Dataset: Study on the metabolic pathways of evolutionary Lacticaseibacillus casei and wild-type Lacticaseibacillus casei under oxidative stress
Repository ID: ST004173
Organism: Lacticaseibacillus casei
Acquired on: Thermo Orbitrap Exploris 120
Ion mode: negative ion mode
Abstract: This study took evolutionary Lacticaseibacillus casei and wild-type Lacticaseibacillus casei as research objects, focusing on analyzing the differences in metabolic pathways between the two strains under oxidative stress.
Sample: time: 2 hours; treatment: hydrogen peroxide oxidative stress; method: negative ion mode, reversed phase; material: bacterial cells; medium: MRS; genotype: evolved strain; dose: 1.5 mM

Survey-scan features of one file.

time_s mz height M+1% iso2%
35 173.105 2.5e7 7 -
35 406.875 5.6e6 - -
35 490.837 4.1e6 - -
36 254.927 1.0e7 - -
36 270.901 9.6e6 - -
36 338.888 8.9e6 - -
36 322.914 5.5e6 - -
36 354.862 5.4e6 - -
36 422.849 5.0e6 - -
36 224.078 3.7e6 - -
36 164.957 2.0e7 - -
36 104.035 1.7e7 - -
36 172.023 9.3e6 - -
36 131.046 7.8e6 - -
36 232.945 6.7e6 - -
36 199.034 4.9e6 - -
36 293.064 4.3e6 - -
36 180.931 4.0e6 - -
36 284.099 4.2e7 - -
36 298.115 2.5e7 - -
36 311.110 1.1e7 - -
36 284.916 7.7e6 - -
36 251.989 7.5e6 - -
36 223.994 5.2e6 - -
36 300.890 4.3e6 - -
36 271.082 4.2e6 - -
36 391.040 3.8e6 - -
36 216.929 3.1e7 - -
36 336.888 1.3e7 - -
36 434.864 1.0e7 - -
36 198.918 9.3e6 - -
36 266.005 7.4e6 - -
36 214.049 6.2e6 - -
36 232.903 5.8e6 - -
36 450.838 5.8e6 - -
36 352.861 5.8e6 - -
36 412.966 5.2e6 - -
36 302.101 4.6e6 - -
36 88.040 4.5e6 - -
36 312.094 4.5e6 - -
37 132.030 1.2e8 5 1
37 78.959 4.0e7 - -
37 314.906 3.8e7 - -
37 396.992 1.6e7 - -
37 230.007 9.7e6 - -
37 330.879 9.7e6 - -
37 326.109 8.0e6 - -
37 532.842 6.9e6 - -
37 294.083 5.8e6 - -
37 467.035 5.2e6 - -
37 189.052 4.7e6 - -
37 548.816 4.2e6 - -
37 266.088 3.9e6 - -
37 344.102 3.9e6 - -
37 334.055 3.9e6 - -
37 146.046 1.3e8 6 1
37 244.023 3.6e7 6 -
37 412.883 2.4e7 - -
37 348.070 1.3e7 11 -
37 167.997 1.2e7 - -
37 354.073 9.9e6 10 -
37 428.857 6.0e6 - -
37 364.065 4.9e6 - -
37 550.026 4.2e6 - -
37 457.097 4.1e6 - -
37 277.033 7.4e8 7 2
37 96.970 4.3e8 0 -
37 438.102 2.2e7 14 5
37 763.192 1.1e7 29 8
37 536.079 8.6e6 - -
37 452.050 6.5e6 - -
38 259.022 9.8e6 13 -
38 378.080 4.6e6 - -
38 362.086 4.4e6 - -
38 225.062 6.1e7 8 -
38 89.024 4.9e7 - -
38 223.046 1.3e7 6 8
38 308.099 1.2e7 - -
38 113.024 1.1e7 - -
38 275.018 1.0e7 - -
38 143.035 7.9e6 10 -
38 131.035 3.8e6 - -
38 195.051 6.1e8 7 1
38 293.028 3.3e7 8 -
38 601.139 1.7e7 24 11
38 406.076 1.1e7 14 -
38 699.116 7.7e6 20 -
38 507.980 7.1e6 - -
38 391.110 6.1e6 - -
38 375.010 5.8e6 - -
38 129.019 4.7e6 - -
38 98.974 4.1e6 - -
38 158.925 4.0e6 - -
38 215.033 4.3e8 6 32
38 194.947 3.4e8 - -
38 176.936 1.7e8 - -
38 165.041 1.4e8 6 2
38 292.924 6.8e7 - -
38 89.025 3.4e7 - -
38 209.030 2.0e7 8 -
38 263.017 1.6e7 6 -
38 203.067 1.3e7 10 -
38 196.951 7.2e6 - -
38 330.050 5.9e6 30 -
38 361.099 4.8e6 - -
38 301.044 4.4e6 - -
39 179.056 1.3e8 7 1
39 399.095 3.3e7 14 -
39 383.100 1.7e7 13 -
39 119.035 1.5e7 - -
39 161.046 1.5e7 - -
39 113.024 1.3e7 6 -
39 71.014 1.2e7 - -
39 101.024 1.1e7 - -
39 390.900 1.0e7 - -
39 398.099 7.7e6 - -
39 195.992 6.2e6 - -
39 356.999 3.8e6 - -
39 353.089 1.2e7 15 -
39 368.088 6.7e6 - -
39 382.104 5.0e6 - -
39 94.981 3.7e6 - -
39 439.086 1.1e8 15 4
39 537.063 4.8e7 17 5
39 135.030 3.4e7 5 -
39 369.084 2.7e7 13 -
39 278.011 1.8e7 5 -
39 339.074 1.6e7 13 -
39 635.040 7.9e6 16 -
39 397.080 6.1e6 18 -
39 233.007 5.9e6 - -
39 402.011 5.0e6 - -
39 304.034 4.6e6 - -
39 510.860 4.6e6 - -
39 226.003 4.6e6 - -
39 657.022 4.3e6 - -
39 309.064 4.0e6 - -
40 377.086 3.0e7 13 31
40 132.946 1.4e7 - -
40 354.061 1.3e7 14 -
40 180.034 6.7e6 - -
40 134.943 5.1e6 - -
40 367.069 4.0e6 23 -
40 98.956 3.9e6 - -
40 163.025 7.5e6 - -
40 245.043 7.5e6 9 22
40 387.115 7.0e6 17 -
40 149.009 1.5e7 6 -
40 210.008 5.1e6 - -
40 337.058 4.3e6 - -
40 213.017 3.8e6 - -
41 88.988 4.7e6 - -
41 105.019 2.8e7 3 -
41 149.046 1.3e7 6 -
41 101.024 7.2e6 - -
41 216.919 5.8e6 - -
41 421.006 5.2e6 - -
41 202.996 3.6e6 - -
41 323.029 1.4e7 9 -
41 274.105 1.1e7 13 -
41 75.009 5.6e6 - -
41 420.023 4.8e6 - -
41 444.034 4.2e6 - -
42 207.015 3.0e7 7 -
42 322.045 1.7e7 10 -
42 260.089 4.1e6 - -
42 216.099 4.0e6 - -
42 346.056 1.5e7 10 2
42 231.099 6.0e6 11 13
42 193.035 3.0e7 7 -
42 75.009 9.4e6 - -
42 278.125 8.4e6 10 -
42 362.051 7.3e6 11 -
42 215.067 5.5e6 11 -
42 242.078 4.3e6 - -
43 133.014 3.7e7 5 1
43 119.035 9.7e6 - -
43 71.014 5.5e6 - -
43 185.057 5.5e6 7 -
43 144.030 4.2e6 - -
43 305.018 3.8e6 12 -
43 111.009 5.8e6 - -
44 101.024 8.4e6 - -
44 87.009 6.7e6 - -
44 112.986 3.9e6 - -
44 103.004 4.6e6 - -
45 277.033 3.6e7 7 3
45 216.919 1.3e7 - -
45 164.948 3.9e6 - -
45 78.959 1.0e7 - -
45 277.024 8.9e6 9 4
46 194.937 1.1e7 - -
46 96.960 3.3e8 0 5
46 194.928 2.6e7 - -
46 216.910 2.5e7 - -
46 439.075 5.0e6 - -
46 232.884 6.6e6 - -
47 111.009 3.2e7 5 -
47 288.987 2.4e7 8 3
47 173.009 8.4e6 9 -
